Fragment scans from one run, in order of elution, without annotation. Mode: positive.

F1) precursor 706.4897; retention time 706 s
S [>30%]: m/z 365.138 / 706.488
M [5-30%]: m/z 366.139 / 409.268 / 438.290 / 447.295 / 467.314 / 679.460 / 686.803 / 687.136 / 687.472
W [<5%]: m/z 117.092 / 380.748 / 621.418

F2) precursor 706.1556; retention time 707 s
S [>30%]: m/z 365.137 / 706.156
M [5-30%]: m/z 117.092 / 366.144 / 389.253 / 409.268 / 438.290 / 447.298 / 563.384 / 621.419 / 686.807 / 687.139 / 687.479
W [<5%]: m/z 380.248

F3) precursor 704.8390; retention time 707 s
S [>30%]: m/z 365.138
M [5-30%]: m/z 117.090 / 175.133 / 380.250 / 389.249 / 409.266 / 438.290 / 447.295 / 467.308 / 496.334 / 505.337 / 563.382 / 621.425 / 679.468

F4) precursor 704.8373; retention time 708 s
S [>30%]: m/z 365.138
M [5-30%]: m/z 117.091 / 380.249 / 389.251 / 409.268 / 438.290 / 438.793 / 447.294 / 467.312 / 496.333 / 505.334 / 563.380 / 621.419 / 679.466

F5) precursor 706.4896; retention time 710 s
S [>30%]: m/z 706.490
M [5-30%]: m/z 365.137 / 409.268 / 438.290 / 447.295 / 467.313
W [<5%]: m/z 117.092 / 380.248 / 389.251 / 496.329 / 505.336 / 563.381 / 621.424 / 679.463

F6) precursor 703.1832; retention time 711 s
S [>30%]: m/z 175.133 / 365.137 / 389.253 / 409.271 / 438.289 / 447.297 / 467.312 / 467.812 / 496.337 / 505.334 / 525.352 / 563.379 / 621.424 / 679.465

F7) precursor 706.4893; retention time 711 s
S [>30%]: m/z 706.490
M [5-30%]: m/z 365.137 / 467.313
W [<5%]: m/z 380.248 / 389.253 / 409.270 / 438.291 / 447.294 / 496.332 / 505.337 / 525.356 / 563.379 / 621.422 / 679.465

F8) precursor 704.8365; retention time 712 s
S [>30%]: m/z 117.092 / 365.138 / 380.248 / 409.267 / 438.291 / 438.793 / 447.295 / 467.312 / 496.333 / 505.336 / 525.352 / 563.377 / 621.421 / 679.463

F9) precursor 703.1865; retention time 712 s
S [>30%]: m/z 117.092 / 365.137 / 380.248 / 389.252 / 409.269 / 438.290 / 447.295 / 467.311 / 496.333 / 505.337 / 525.353 / 563.376 / 621.421 / 679.462

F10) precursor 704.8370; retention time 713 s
S [>30%]: m/z 175.134 / 365.138 / 380.248 / 389.252 / 409.270 / 438.290 / 447.294 / 467.313 / 496.331 / 505.335 / 525.352 / 563.379 / 621.422 / 679.464

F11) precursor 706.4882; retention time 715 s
S [>30%]: m/z 706.489
W [<5%]: m/z 365.138 / 380.248 / 389.251 / 409.268 / 438.289 / 447.294 / 467.310 / 496.332 / 505.336 / 525.351 / 563.377 / 621.421 / 679.463

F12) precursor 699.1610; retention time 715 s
S [>30%]: m/z 117.091 / 175.134 / 380.247 / 389.253 / 409.269 / 438.288 / 447.295 / 467.313 / 467.811 / 505.336 / 525.354 / 563.379 / 621.419 / 679.460

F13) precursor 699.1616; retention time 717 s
S [>30%]: m/z 117.091 / 175.133 / 380.247 / 389.252 / 409.268 / 438.290 / 447.295 / 467.309 / 496.333 / 505.337 / 525.354 / 563.380 / 621.419 / 679.466

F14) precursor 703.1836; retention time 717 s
S [>30%]: m/z 117.092 / 380.250 / 389.252 / 409.268 / 438.291 / 438.792 / 447.295 / 467.311 / 496.333 / 505.335 / 525.354 / 563.378 / 621.421 / 679.462

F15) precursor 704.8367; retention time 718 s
S [>30%]: m/z 117.091 / 365.138 / 380.247 / 389.253 / 409.267 / 438.288 / 447.294 / 467.312 / 496.332 / 505.336 / 525.353 / 563.377 / 621.421 / 679.464

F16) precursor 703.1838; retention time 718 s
S [>30%]: m/z 117.092 / 380.247 / 389.253 / 409.269 / 438.289 / 447.293 / 467.310 / 467.810 / 496.332 / 505.337 / 525.352 / 563.378 / 621.422 / 679.464

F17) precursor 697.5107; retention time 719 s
S [>30%]: m/z 117.091 / 175.134 / 380.248 / 389.253 / 409.270 / 438.292 / 438.792 / 447.293 / 467.313 / 467.815 / 496.330 / 505.337 / 525.353 / 679.459

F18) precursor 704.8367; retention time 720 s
S [>30%]: m/z 117.091 / 380.247 / 389.251 / 409.269 / 438.289 / 438.792 / 447.294 / 467.310 / 496.331 / 505.336 / 525.352 / 563.378 / 621.421 / 679.461

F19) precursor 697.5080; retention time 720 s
S [>30%]: m/z 117.091 / 175.133 / 380.248 / 389.250 / 409.268 / 409.771 / 438.293 / 447.293 / 467.309 / 467.811 / 496.334 / 505.337 / 525.352 / 563.378

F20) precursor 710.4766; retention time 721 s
S [>30%]: m/z 706.822 / 707.157 / 707.492
M [5-30%]: m/z 365.137 / 706.489 / 707.827
W [<5%]: m/z 366.140 / 706.158 / 706.713 / 706.931 / 707.577 / 708.155 / 708.498

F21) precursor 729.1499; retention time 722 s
S [>30%]: m/z 706.154 / 706.488 / 706.824 / 707.161
M [5-30%]: m/z 707.490 / 707.828 / 725.497 / 725.836 / 726.170 / 726.509
W [<5%]: m/z 174.072 / 337.109 / 725.165 / 726.837

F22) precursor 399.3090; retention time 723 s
S [>30%]: m/z 399.309
M [5-30%]: m/z 115.961 / 133.974 / 379.317 / 397.298
W [<5%]: m/z 116.974 / 117.961

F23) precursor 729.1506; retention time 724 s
S [>30%]: m/z 706.154 / 706.486 / 706.822 / 707.156 / 725.501 / 725.836 / 726.170
M [5-30%]: m/z 706.390 / 707.494 / 726.502
W [<5%]: m/z 337.107 / 706.698 / 725.167 / 726.827

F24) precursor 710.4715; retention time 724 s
S [>30%]: m/z 706.822 / 707.157 / 707.491
M [5-30%]: m/z 365.138 / 706.488 / 707.826
W [<5%]: m/z 366.138 / 706.155 / 707.574 / 708.157 / 708.495

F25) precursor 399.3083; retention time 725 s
S [>30%]: m/z 399.308
M [5-30%]: m/z 115.964 / 116.972 / 133.973
W [<5%]: m/z 132.988

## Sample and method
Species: Homo sapiens
Instrument: maXis
Preparation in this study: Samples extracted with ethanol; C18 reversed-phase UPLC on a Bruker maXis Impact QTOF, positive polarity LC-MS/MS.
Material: oral cavity swab
Method: C18 RP-UPLC maXis Impact positive mode
Clinical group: healthy late preterm infant
MassIVE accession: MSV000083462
